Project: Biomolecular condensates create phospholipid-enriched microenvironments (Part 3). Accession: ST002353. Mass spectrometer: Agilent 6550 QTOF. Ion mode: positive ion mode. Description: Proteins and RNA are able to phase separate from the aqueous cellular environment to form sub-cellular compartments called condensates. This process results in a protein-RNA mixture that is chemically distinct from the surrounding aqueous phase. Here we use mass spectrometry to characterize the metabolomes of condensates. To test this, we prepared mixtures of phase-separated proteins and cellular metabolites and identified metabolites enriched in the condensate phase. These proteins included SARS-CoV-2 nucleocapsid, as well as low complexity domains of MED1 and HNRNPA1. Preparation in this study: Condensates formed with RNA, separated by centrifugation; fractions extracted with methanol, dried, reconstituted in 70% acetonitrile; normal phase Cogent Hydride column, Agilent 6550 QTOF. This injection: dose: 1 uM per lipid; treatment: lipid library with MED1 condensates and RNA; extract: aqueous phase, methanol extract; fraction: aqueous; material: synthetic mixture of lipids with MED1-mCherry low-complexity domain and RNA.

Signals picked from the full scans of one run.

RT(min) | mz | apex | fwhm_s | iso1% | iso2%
9.83 | 247.093 | 2.7e4 | 11 | - | -
9.83 | 130.050 | 1.3e4 | 9 | - | -
9.85 | 246.109 | 2.9e4 | 12 | - | -
9.87 | 159.076 | 3.4e4 | 13 | - | -
9.87 | 370.091 | 2.4e4 | 12 | - | -
9.87 | 186.088 | 2.4e4 | 10 | - | -
9.87 | 270.315 | 1.5e4 | 5 | - | -
9.90 | 275.136 | 1.3e4 | 4 | - | -
9.90 | 173.092 | 9.9e3 | 6 | - | -
9.95 | 637.135 | 2.5e4 | 9 | - | -
9.95 | 244.263 | 1.2e4 | 5 | - | -
9.97 | 191.103 | 2.4e4 | 29 | - | -
9.97 | 209.154 | 1.4e4 | 21 | - | -
9.97 | 254.175 | 1.2e4 | 8 | - | -
9.98 | 228.232 | 2.0e4 | 13 | - | -
10.00 | 169.097 | 2.0e4 | 11 | - | -
10.00 | 360.036 | 1.2e4 | 4 | - | -
10.02 | 230.248 | 2.6e4 | 11 | - | -
10.02 | 367.148 | 2.4e4 | 11 | - | -
10.02 | 197.153 | 1.4e4 | 28 | - | -
10.03 | 291.012 | 1.3e4 | 5 | - | -
10.03 | 227.200 | 1.1e4 | 11 | - | -
10.05 | 346.311 | 3.6e4 | 13 | - | -
10.05 | 214.180 | 3.4e4 | 12 | - | -
10.05 | 473.265 | 2.7e4 | 36 | - | -
10.05 | 137.096 | 2.3e4 | 11 | - | -
10.05 | 202.217 | 1.7e4 | 10 | - | -
10.05 | 208.170 | 1.3e4 | 28 | - | -
10.06 | 326.205 | 2.8e4 | 44 | - | -
10.06 | 312.190 | 2.6e4 | 42 | - | -
10.06 | 226.179 | 2.4e4 | 12 | - | -
10.06 | 195.185 | 1.6e4 | 11 | - | -
10.06 | 235.170 | 1.4e4 | 24 | - | -
10.06 | 263.235 | 1.3e4 | 21 | - | -
10.06 | 267.213 | 1.2e4 | 22 | - | -
10.08 | 370.245 | 2.8e4 | 24 | - | -
10.08 | 185.056 | 1.8e4 | 9 | - | -
10.08 | 260.166 | 1.5e4 | 30 | - | -
10.08 | 317.057 | 1.4e4 | 16 | - | -
10.08 | 252.240 | 1.2e4 | 14 | - | -
10.10 | 242.284 | 2.9e4 | 13 | - | -
10.10 | 291.130 | 2.1e4 | 10 | - | -
10.10 | 213.185 | 1.3e4 | 21 | - | -
10.12 | 371.049 | 1.8e4 | 7 | - | -
10.13 | 226.152 | 3.0e4 | 44 | - | -
10.13 | 319.167 | 1.4e4 | 10 | - | -
10.13 | 219.100 | 1.3e4 | 8 | - | -
10.15 | 309.254 | 3.0e4 | 9 | - | -
10.15 | 138.091 | 2.7e4 | 39 | - | -
10.15 | 412.282 | 2.6e4 | 32 | - | -
10.15 | 222.116 | 2.1e4 | 36 | - | -
10.15 | 219.138 | 1.9e4 | 35 | - | -
10.15 | 224.128 | 1.6e4 | 28 | - | -
10.15 | 367.223 | 1.3e4 | 10 | - | -
10.15 | 198.128 | 1.1e4 | 5 | - | -
10.15 | 241.217 | 1.1e4 | 9 | - | -
10.16 | 367.094 | 3.3e4 | 17 | - | -
10.16 | 411.287 | 1.1e4 | 7 | - | -
10.18 | 282.207 | 3.7e4 | 8 | - | -
10.18 | 348.326 | 3.5e4 | 10 | 30 | -
10.18 | 257.933 | 2.9e4 | 17 | - | -
10.18 | 283.204 | 2.3e4 | 22 | - | -
10.18 | 181.170 | 2.2e4 | 11 | - | -
10.18 | 461.359 | 2.1e4 | 31 | - | -
10.18 | 209.192 | 1.5e4 | 28 | - | -
10.18 | 227.206 | 1.4e4 | 10 | - | -
10.18 | 371.254 | 1.4e4 | 22 | - | -
10.18 | 379.183 | 1.2e4 | 9 | - | -
10.18 | 224.208 | 9.3e3 | 7 | - | -
10.20 | 302.197 | 2.5e4 | 41 | - | -
10.20 | 309.216 | 2.3e4 | 8 | - | -
10.20 | 318.281 | 1.5e4 | 7 | - | -
10.21 | 213.194 | 2.2e4 | 7 | - | -
10.21 | 211.181 | 2.1e4 | 8 | - | -
10.21 | 212.119 | 2.0e4 | 7 | - | -
10.25 | 249.074 | 2.9e4 | 8 | - | -
10.25 | 371.075 | 2.6e4 | 22 | - | -
10.26 | 170.092 | 2.8e4 | 9 | - | -
10.26 | 167.154 | 2.5e4 | 9 | - | -
10.26 | 825.088 | 1.6e4 | 5 | - | -
10.26 | 187.072 | 1.3e4 | 6 | - | -
10.28 | 141.066 | 1.8e4 | 8 | - | -
10.30 | 173.092 | 3.7e4 | 22 | - | -
10.33 | 317.068 | 2.4e4 | 5 | - | -
10.35 | 921.222 | 2.8e4 | 4 | - | -
10.36 | 153.138 | 1.9e4 | 11 | - | -
10.45 | 229.155 | 2.3e4 | 9 | - | -
10.46 | 336.236 | 3.8e4 | 29 | - | -
10.46 | 257.173 | 3.2e4 | 8 | - | -
10.46 | 185.165 | 3.1e4 | 10 | - | -
10.48 | 222.149 | 2.9e4 | 8 | - | -
10.48 | 143.082 | 2.4e4 | 22 | - | -
10.48 | 366.170 | 2.3e4 | 5 | - | -
10.48 | 249.108 | 1.9e4 | 4 | - | -
10.48 | 280.210 | 1.6e4 | 4 | - | -
10.50 | 222.115 | 1.9e4 | 5 | - | -
10.51 | 254.223 | 2.3e4 | 5 | - | -
10.53 | 253.192 | 3.3e4 | 5 | - | -
10.56 | 239.211 | 3.1e4 | 5 | - | -
10.63 | 220.047 | 3.5e4 | 4 | - | -
10.96 | 624.139 | 2.7e4 | 5 | - | -
10.97 | 217.082 | 2.6e4 | 4 | - | -
11.07 | 201.087 | 1.8e4 | 153 | - | -
11.12 | 297.181 | 2.7e4 | 10 | - | -
11.16 | 119.089 | 1.6e4 | 34 | - | -
11.17 | 279.206 | 2.0e4 | 16 | - | -
11.17 | 570.360 | 1.8e4 | 15 | - | -
11.24 | 176.139 | 2.3e4 | 37 | - | -
11.27 | 178.102 | 1.7e4 | 8 | - | -
11.31 | 384.216 | 1.2e4 | 6 | - | -
11.37 | 60.044 | 1.6e4 | 158 | - | -
11.44 | 592.373 | 2.5e4 | 15 | 54 | -
11.47 | 336.236 | 1.0e4 | 10 | - | -
11.59 | 614.386 | 2.5e4 | 17 | - | -
11.59 | 208.046 | 1.5e4 | 9 | - | -
11.64 | 614.888 | 1.6e4 | 13 | - | -
11.64 | 129.066 | 1.0e4 | 13 | - | -
11.64 | 353.156 | 9.0e3 | 7 | - | -
11.74 | 215.150 | 3.6e4 | 14 | - | -
11.74 | 143.081 | 2.1e4 | 230 | - | -
11.79 | 448.140 | 1.8e4 | 9 | - | -
11.82 | 473.265 | 1.8e4 | 150 | - | -
11.84 | 636.399 | 2.2e4 | 17 | - | -
11.87 | 190.090 | 1.0e4 | 5 | - | -
11.88 | 636.901 | 1.5e4 | 12 | - | -
11.97 | 279.206 | 1.7e4 | 134 | - | -
11.97 | 371.253 | 1.6e4 | 152 | - | -
12.00 | 353.156 | 9.6e3 | 12 | - | -
12.03 | 247.167 | 2.1e4 | 40 | - | -
12.03 | 658.413 | 2.0e4 | 18 | 64 | -
12.03 | 343.111 | 2.0e4 | 165 | - | -
12.03 | 176.139 | 9.3e3 | 9 | - | -
12.05 | 102.055 | 2.9e4 | 10 | - | -
12.05 | 159.076 | 2.1e4 | 15 | - | -
12.07 | 131.082 | 2.6e4 | 27 | - | -
12.07 | 379.183 | 1.5e4 | 79 | - | -
12.07 | 60.062 | 9.1e3 | 13 | - | -
12.07 | 269.247 | 7.9e3 | 6 | - | -
12.08 | 247.140 | 9.6e3 | 9 | - | -
12.08 | 241.216 | 9.0e3 | 8 | - | -
12.10 | 367.094 | 3.5e4 | 130 | - | -
12.12 | 412.281 | 2.2e4 | 143 | - | -
12.15 | 384.257 | 3.1e4 | 177 | - | -
12.18 | 186.087 | 2.2e4 | 17 | - | -
12.18 | 336.236 | 1.1e4 | 91 | - | -
12.20 | 209.190 | 1.0e4 | 18 | - | -
12.23 | 241.216 | 8.9e3 | 13 | - | -
12.27 | 283.202 | 3.3e4 | 77 | - | -
12.27 | 461.359 | 1.5e4 | 144 | - | -
12.28 | 680.426 | 1.6e4 | 15 | 65 | -
12.33 | 236.096 | 1.0e4 | 17 | - | -
12.41 | 353.235 | 1.2e4 | 137 | - | -
12.41 | 213.158 | 9.4e3 | 6 | - | -
12.41 | 901.237 | 8.8e3 | 7 | - | -
12.48 | 269.139 | 9.6e3 | 12 | - | -
12.50 | 702.439 | 1.2e4 | 8 | - | -
12.51 | 185.141 | 1.2e4 | 10 | - | -
12.55 | 209.153 | 1.1e4 | 18 | - | -
12.55 | 209.190 | 1.0e4 | 46 | - | -
12.63 | 269.247 | 9.1e3 | 7 | - | -
12.70 | 901.237 | 9.2e3 | 9 | - | -
12.73 | 241.216 | 9.8e3 | 18 | - | -
12.74 | 465.141 | 9.5e3 | 4 | - | -
12.76 | 922.010 | 1.1e4 | 92 | - | -
12.78 | 449.199 | 2.9e4 | 13 | - | -
12.78 | 381.249 | 1.3e4 | 10 | - | -
12.83 | 171.125 | 1.5e4 | 9 | - | -
12.83 | 209.153 | 1.0e4 | 12 | - | -
12.86 | 291.266 | 1.1e4 | 104 | - | -
12.91 | 278.191 | 1.7e4 | 138 | - | -
13.13 | 190.090 | 1.2e4 | 39 | - | -
13.18 | 420.332 | 1.1e4 | 88 | - | -
13.21 | 209.153 | 1.0e4 | 19 | - | -
13.26 | 236.096 | 1.1e4 | 41 | - | -
13.41 | 269.139 | 1.0e4 | 12 | - | -
13.44 | 203.105 | 2.4e4 | 334 | - | -
13.54 | 263.236 | 1.3e4 | 127 | - | -
13.61 | 323.135 | 3.0e4 | 281 | - | -
13.61 | 233.114 | 1.3e4 | 156 | - | -
13.72 | 236.096 | 1.2e4 | 12 | - | -
13.79 | 161.096 | 1.3e4 | 94 | - | -
13.97 | 366.170 | 1.2e4 | 11 | - | -
14.02 | 209.153 | 1.2e4 | 26 | - | -
14.04 | 449.147 | 3.0e4 | 30 | - | -
14.05 | 252.240 | 1.3e4 | 27 | - | -
14.05 | 249.221 | 9.4e3 | 15 | - | -
14.05 | 623.135 | 8.2e3 | 4 | - | -
14.07 | 279.205 | 1.4e4 | 29 | - | -
14.10 | 555.318 | 1.4e4 | 25 | - | -
14.10 | 98.071 | 1.3e4 | 15 | - | -
14.12 | 58.064 | 2.6e4 | 21 | - | -
14.12 | 83.060 | 1.8e4 | 22 | - | -
14.12 | 425.276 | 1.3e4 | 18 | - | -
14.12 | 331.047 | 9.9e3 | 19 | - | -
14.12 | 269.247 | 8.4e3 | 6 | - | -
14.15 | 449.276 | 2.2e4 | 28 | - | -
14.15 | 494.335 | 1.1e4 | 16 | - | -
14.15 | 267.124 | 7.8e3 | 7 | - | -
14.18 | 481.302 | 1.5e4 | 23 | - | -
14.20 | 143.118 | 1.2e4 | 18 | - | -
14.23 | 343.111 | 1.1e4 | 24 | - | -
14.25 | 209.190 | 1.3e4 | 22 | - | -
14.25 | 463.292 | 9.1e3 | 15 | - | -
14.28 | 291.266 | 1.1e4 | 25 | - | -
14.30 | 201.087 | 8.7e3 | 5 | - | -
14.32 | 269.139 | 1.1e4 | 24 | - | -
14.35 | 279.160 | 1.7e4 | 200 | - | -
14.55 | 161.096 | 1.3e4 | 44 | - | -
14.75 | 147.113 | 2.5e4 | 16 | - | -
14.76 | 371.075 | 3.4e4 | 297 | - | -
14.88 | 261.108 | 2.2e4 | 107 | - | -
14.88 | 279.160 | 1.5e4 | 13 | - | -
15.13 | 279.160 | 1.5e4 | 14 | - | -
15.69 | 238.116 | 2.9e4 | 270 | - | -
15.72 | 310.122 | 3.3e4 | 133 | - | -
15.74 | 306.130 | 3.0e4 | 136 | - | -
15.80 | 131.081 | 2.8e4 | 95 | - | -
15.86 | 119.082 | 3.2e4 | 16 | - | -
16.04 | 296.106 | 1.7e4 | 24 | - | -
16.43 | 261.109 | 1.2e4 | 29 | - | -
16.63 | 629.153 | 3.2e4 | 45 | - | -
16.65 | 277.251 | 6.7e3 | 10 | - | -
16.68 | 313.195 | 6.8e3 | 8 | - | -
16.71 | 265.253 | 6.9e3 | 9 | - | -
16.77 | 185.165 | 1.7e4 | 38 | - | -
16.77 | 318.088 | 7.3e3 | 10 | - | -
16.78 | 269.247 | 6.1e3 | 8 | - | -
16.81 | 630.156 | 7.8e3 | 28 | - | -
16.81 | 309.168 | 6.3e3 | 5 | - | -
16.83 | 269.210 | 6.0e3 | 8 | - | -
16.86 | 407.073 | 1.0e4 | 37 | - | -
16.86 | 121.051 | 7.5e3 | 18 | - | -
16.88 | 227.160 | 6.9e3 | 64 | - | -
16.90 | 651.134 | 2.4e4 | 88 | - | -
16.90 | 177.088 | 7.9e3 | 45 | - | -
16.91 | 328.112 | 1.7e4 | 51 | - | -
16.93 | 327.209 | 8.9e3 | 76 | - | -
16.95 | 652.137 | 6.8e3 | 56 | - | -
17.06 | 473.265 | 8.4e3 | 145 | - | -
17.08 | 379.183 | 1.1e4 | 34 | - | -
17.10 | 60.044 | 5.5e3 | 111 | - | -
17.11 | 674.119 | 5.3e3 | 109 | - | -
17.11 | 296.208 | 4.4e3 | 19 | - | -
17.13 | 345.117 | 1.5e4 | 46 | - | -
17.13 | 412.281 | 1.4e4 | 49 | - | -
17.14 | 269.174 | 5.2e3 | 30 | - | -
17.16 | 413.278 | 5.4e3 | 25 | - | -
17.18 | 368.255 | 3.6e4 | 201 | - | -
17.20 | 143.081 | 4.0e3 | 45 | - | -
17.21 | 291.262 | 6.6e3 | 8 | - | -
17.21 | 285.241 | 3.7e3 | 20 | - | -
17.23 | 241.179 | 4.8e3 | 102 | - | -
17.23 | 395.255 | 4.4e3 | 30 | - | -
17.28 | 219.105 | 3.7e3 | 4 | - | -
17.28 | 238.142 | 3.6e3 | 12 | - | -
17.28 | 1009.170 | 3.0e3 | 40 | - | -
17.28 | 643.346 | 3.0e3 | 19 | - | -
17.29 | 673.116 | 1.9e4 | 151 | - | -
17.29 | 363.321 | 3.2e3 | 95 | - | -
17.29 | 131.082 | 2.6e3 | 17 | - | -
17.31 | 344.014 | 9.2e3 | 40 | - | -
17.31 | 660.082 | 5.7e3 | 32 | - | -
17.31 | 292.193 | 3.0e3 | 59 | - | -
17.33 | 249.147 | 3.8e3 | 11 | - | -
17.33 | 289.252 | 3.2e3 | 7 | - | -
17.33 | 675.467 | 2.8e3 | 30 | - | -
17.33 | 207.174 | 2.7e3 | 43 | - | -
17.33 | 965.207 | 2.5e3 | 16 | - | -
17.34 | 347.013 | 1.9e4 | 41 | - | -
17.34 | 665.150 | 5.2e3 | 110 | - | -
17.34 | 462.362 | 3.3e3 | 54 | - | -
17.34 | 261.146 | 2.9e3 | 13 | - | -
17.34 | 340.082 | 2.7e3 | 32 | - | -
17.34 | 175.111 | 2.5e3 | 11 | - | -
17.34 | 397.341 | 2.3e3 | 33 | - | -
17.34 | 239.199 | 2.3e3 | 16 | - | -
17.34 | 261.221 | 2.1e3 | 12 | - | -
17.34 | 318.088 | 1.9e3 | 7 | - | -
17.36 | 748.010 | 5.1e3 | 44 | - | -
17.36 | 253.108 | 3.2e3 | 13 | - | -
17.36 | 181.122 | 2.7e3 | 11 | - | -
17.36 | 308.301 | 2.5e3 | 14 | - | -
17.36 | 1040.100 | 2.4e3 | 20 | - | -
17.36 | 292.277 | 2.1e3 | 6 | - | -
17.36 | 341.310 | 2.0e3 | 8 | - | -
17.36 | 243.165 | 1.8e3 | 7 | - | -
17.38 | 173.091 | 7.4e3 | 148 | - | -
17.38 | 302.020 | 6.1e3 | 34 | - | -
17.38 | 283.263 | 5.4e3 | 50 | - | -
17.38 | 263.199 | 3.9e3 | 10 | - | -
17.38 | 415.244 | 2.7e3 | 24 | - | -
17.38 | 421.333 | 2.6e3 | 40 | - | -
17.38 | 264.246 | 2.6e3 | 15 | - | -
17.38 | 401.301 | 2.3e3 | 19 | - | -
17.38 | 252.127 | 2.2e3 | 10 | - | -
17.38 | 451.316 | 2.1e3 | 32 | - | -
17.38 | 399.353 | 1.9e3 | 15 | - | -
17.39 | 704.046 | 6.8e3 | 39 | 34 | -
17.39 | 275.168 | 3.2e3 | 39 | - | -
17.39 | 413.337 | 3.1e3 | 40 | - | -
17.39 | 369.996 | 2.8e3 | 22 | - | -
17.39 | 401.210 | 2.6e3 | 9 | - | -
17.39 | 357.310 | 2.4e3 | 9 | - | -
17.39 | 218.139 | 2.2e3 | 16 | - | -
17.39 | 181.085 | 2.1e3 | 11 | - | -
17.39 | 260.188 | 2.0e3 | 4 | - | -
17.39 | 194.081 | 1.6e3 | 14 | - | -
17.41 | 537.024 | 2.4e3 | 8 | - | -
17.41 | 357.206 | 2.3e3 | 9 | - | -
17.41 | 197.080 | 1.9e3 | 9 | - | -
17.43 | 359.183 | 4.5e3 | 23 | - | -
17.43 | 227.128 | 3.3e3 | 21 | - | -
17.43 | 359.244 | 2.7e3 | 12 | - | -
17.43 | 250.185 | 2.2e3 | 35 | - | -
17.44 | 335.181 | 9.0e3 | 54 | - | -
17.44 | 176.139 | 8.6e3 | 129 | - | -
17.44 | 726.028 | 7.6e3 | 41 | 31 | -
17.44 | 257.210 | 3.1e3 | 95 | - | -
17.44 | 324.002 | 3.0e3 | 27 | - | -
17.44 | 363.289 | 2.2e3 | 10 | - | -
17.44 | 245.079 | 2.2e3 | 16 | - | -
17.44 | 199.096 | 2.0e3 | 10 | - | -
17.44 | 749.014 | 1.9e3 | 10 | - | -
17.44 | 102.092 | 1.9e3 | 5 | - | -
17.46 | 682.064 | 6.1e3 | 35 | - | -
17.46 | 211.132 | 3.8e3 | 93 | - | -
17.46 | 259.197 | 3.7e3 | 23 | - | -
17.46 | 638.100 | 3.2e3 | 29 | - | -
17.46 | 256.192 | 3.0e3 | 28 | - | -
17.46 | 230.176 | 2.3e3 | 15 | - | -
17.46 | 210.157 | 2.3e3 | 12 | - | -
17.46 | 331.261 | 2.2e3 | 5 | - | -
17.46 | 1018.118 | 2.1e3 | 11 | - | -
17.46 | 576.974 | 2.0e3 | 8 | - | -
17.48 | 335.131 | 4.1e3 | 4 | - | -
17.48 | 411.357 | 2.6e3 | 27 | - | -
17.48 | 400.254 | 2.4e3 | 22 | - | -
17.48 | 345.239 | 2.3e3 | 28 | - | -
17.48 | 382.241 | 2.0e3 | 13 | - | -
17.49 | 389.974 | 3.6e4 | 46 | 18 | -
17.49 | 207.137 | 3.0e3 | 11 | - | -
17.49 | 273.220 | 2.9e3 | 13 | - | -
17.49 | 193.122 | 2.7e3 | 23 | - | -
17.49 | 319.261 | 2.6e3 | 63 | - | -
17.49 | 354.284 | 2.5e3 | 34 | - | -
17.49 | 305.210 | 2.5e3 | 18 | - | -
17.49 | 260.184 | 2.4e3 | 8 | - | -
17.49 | 245.188 | 2.4e3 | 23 | - | -
17.51 | 365.996 | 5.2e3 | 36 | - | -
17.51 | 487.303 | 2.9e3 | 39 | - | -
17.51 | 211.169 | 2.2e3 | 27 | - | -
17.51 | 712.993 | 2.1e3 | 11 | - | -
17.51 | 111.053 | 1.9e3 | 12 | - | -
17.53 | 696.101 | 4.3e3 | 99 | - | -
17.53 | 399.319 | 3.2e3 | 62 | - | -
17.53 | 471.976 | 2.7e3 | 29 | - | -
17.53 | 286.238 | 2.3e3 | 19 | - | -
17.53 | 179.070 | 2.3e3 | 15 | - | -
17.54 | 155.107 | 2.6e3 | 11 | - | -
17.54 | 235.203 | 2.4e3 | 6 | - | -
17.54 | 208.133 | 2.0e3 | 9 | - | -
17.56 | 348.014 | 4.3e3 | 37 | - | -
17.56 | 287.236 | 3.7e3 | 9 | - | -
17.56 | 474.269 | 2.8e3 | 91 | - | -
17.56 | 280.207 | 2.5e3 | 17 | - | -
17.56 | 377.303 | 2.4e3 | 36 | - | -
17.56 | 365.241 | 2.3e3 | 8 | - | -
17.57 | 299.256 | 3.6e3 | 23 | - | -
17.57 | 769.991 | 3.2e3 | 46 | - | -
17.57 | 281.209 | 3.2e3 | 35 | - | -
17.57 | 175.111 | 2.4e3 | 5 | - | -
17.57 | 201.113 | 2.1e3 | 8 | - | -
17.59 | 264.243 | 2.7e3 | 10 | - | -
17.59 | 295.261 | 2.0e3 | 10 | - | -
17.59 | 256.262 | 1.9e3 | 6 | - | -
17.59 | 353.081 | 1.9e3 | 16 | - | -
17.61 | 507.943 | 7.9e3 | 43 | - | -
17.61 | 365.253 | 2.6e3 | 8 | - | -
17.61 | 331.023 | 2.3e3 | 9 | - | -
17.61 | 292.277 | 2.3e3 | 11 | - | -
17.61 | 298.204 | 2.0e3 | 24 | - | -
17.62 | 354.238 | 3.0e3 | 63 | - | -
17.62 | 259.161 | 2.6e3 | 10 | - | -
17.62 | 252.128 | 2.0e3 | 9 | - | -
17.62 | 296.107 | 1.9e3 | 8 | - | -
17.64 | 226.189 | 3.1e3 | 29 | - | -
17.64 | 373.267 | 3.0e3 | 24 | - | -
17.64 | 243.195 | 2.7e3 | 50 | - | -
17.64 | 233.189 | 2.1e3 | 15 | - | -
17.64 | 276.163 | 1.8e3 | 10 | - | -
17.66 | 289.249 | 3.3e3 | 9 | - | -
17.66 | 321.274 | 2.5e3 | 22 | - | -
17.66 | 197.118 | 2.2e3 | 22 | - | -
17.66 | 171.102 | 1.9e3 | 5 | - | -
17.68 | 306.263 | 1.9e3 | 6 | - | -
17.68 | 262.145 | 1.9e3 | 5 | - | -
17.69 | 273.216 | 3.4e3 | 19 | - | -
17.69 | 387.978 | 2.8e3 | 41 | - | -
17.69 | 401.211 | 2.2e3 | 12 | - | -
17.69 | 232.063 | 2.1e3 | 9 | - | -
